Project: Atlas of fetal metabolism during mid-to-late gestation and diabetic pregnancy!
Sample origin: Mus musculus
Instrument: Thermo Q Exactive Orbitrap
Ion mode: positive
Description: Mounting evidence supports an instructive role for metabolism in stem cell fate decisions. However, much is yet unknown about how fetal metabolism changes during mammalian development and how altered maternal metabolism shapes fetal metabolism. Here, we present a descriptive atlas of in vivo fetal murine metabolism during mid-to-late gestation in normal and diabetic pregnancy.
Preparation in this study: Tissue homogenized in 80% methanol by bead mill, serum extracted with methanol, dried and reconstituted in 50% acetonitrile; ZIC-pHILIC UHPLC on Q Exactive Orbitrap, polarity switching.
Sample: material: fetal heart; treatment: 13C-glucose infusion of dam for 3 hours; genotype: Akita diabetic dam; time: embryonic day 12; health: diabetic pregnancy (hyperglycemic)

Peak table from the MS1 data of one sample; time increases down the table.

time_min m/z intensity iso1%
7.59 204.1171 2.5e4 -
7.64 220.0811 1.1e5 -
7.64 155.0424 1.1e5 -
7.64 167.0336 9.8e4 -
7.64 295.1129 8.7e4 -
7.64 219.0971 5.5e4 -
7.64 344.1476 5.1e4 -
7.64 212.1153 4.4e4 -
7.64 122.0813 3.9e4 -
7.64 153.0327 3.5e4 -
7.69 146.0923 2.1e5 -
7.69 330.0721 1.7e5 -
7.69 270.0636 8.3e4 -
7.69 310.0558 6.8e4 -
7.69 273.0744 6.7e4 -
7.69 157.0739 6.6e4 -
7.69 272.1712 6.3e4 -
7.69 207.1590 3.0e4 -
7.69 102.0917 2.3e4 -
7.69 172.1526 2.2e4 -
7.69 241.1018 2.1e4 -
7.74 293.0913 1.9e5 -
7.74 318.1289 1.6e5 -
7.74 148.0536 1.5e5 -
7.74 519.1778 1.3e5 -
7.74 324.1491 1.0e5 -
7.74 531.1355 7.4e4 -
7.74 657.2731 7.4e4 -
7.74 438.1367 6.5e4 -
7.74 266.1230 5.6e4 -
7.74 296.0899 4.8e4 -
7.74 316.1608 4.3e4 -
7.74 212.1369 3.7e4 -
7.79 360.1496 1.7e5 -
7.79 144.9820 1.2e5 -
7.79 436.1306 1.2e5 -
7.79 183.8734 9.9e4 -
7.79 301.1421 9.8e4 -
7.79 184.2740 7.5e4 -
7.79 265.0231 7.4e4 -
7.79 149.0435 7.2e4 -
7.79 315.1422 5.1e4 -
7.79 233.0763 4.7e4 -
7.79 168.0322 4.6e4 -
7.79 109.0602 3.9e4 -
7.79 320.1356 3.4e4 -
7.79 161.1279 3.1e4 -
7.84 435.1268 2.2e5 -
7.84 629.2513 1.8e5 25
7.84 148.0653 1.6e5 -
7.84 184.0338 1.6e5 -
7.84 320.2174 1.4e5 28
7.84 79.0218 1.4e5 -
7.84 361.1821 1.3e5 -
7.84 441.1470 1.2e5 -
7.84 175.0712 9.0e4 -
7.84 437.1340 8.6e4 -
7.84 361.1539 7.7e4 -
7.84 326.2373 6.1e4 -
7.84 149.0700 5.2e4 -
7.84 156.0982 4.9e4 -
7.84 85.0482 4.1e4 -
7.84 87.0444 3.7e4 -
7.88 148.1077 1.7e5 -
7.88 493.1217 1.5e5 36
7.88 148.0349 1.0e5 -
7.88 499.1418 9.0e4 -
7.88 331.1254 8.5e4 -
7.88 103.0586 7.6e4 -
7.88 148.0488 6.7e4 -
7.88 105.0742 6.7e4 -
7.88 299.3048 6.3e4 -
7.88 281.2661 6.3e4 -
7.88 474.1500 6.2e4 -
7.88 263.0541 5.1e4 -
7.88 149.0154 4.8e4 -
7.88 422.2042 4.7e4 -
7.88 71.0727 4.5e4 -
7.88 297.2898 4.3e4 -
7.88 377.1498 4.2e4 -
7.88 198.0523 4.1e4 -
7.88 150.0176 4.0e4 -
7.88 104.1060 3.6e4 -
7.88 141.1133 2.9e4 -
7.94 98.9837 2.0e5 -
7.94 202.0704 1.9e5 24
7.94 654.2053 8.2e4 -
7.94 238.0446 7.0e4 -
7.94 513.1381 6.3e4 -
7.94 86.0957 5.0e4 -
7.94 117.0660 4.5e4 -
7.94 156.0416 4.2e4 -
7.94 330.1692 3.6e4 -
7.99 578.2261 1.1e5 -
7.99 318.0471 1.1e5 -
7.99 114.0915 9.3e4 -
7.99 325.1191 8.8e4 -
7.99 86.0962 8.7e4 -
7.99 421.1102 7.9e4 -
7.99 331.0689 6.7e4 -
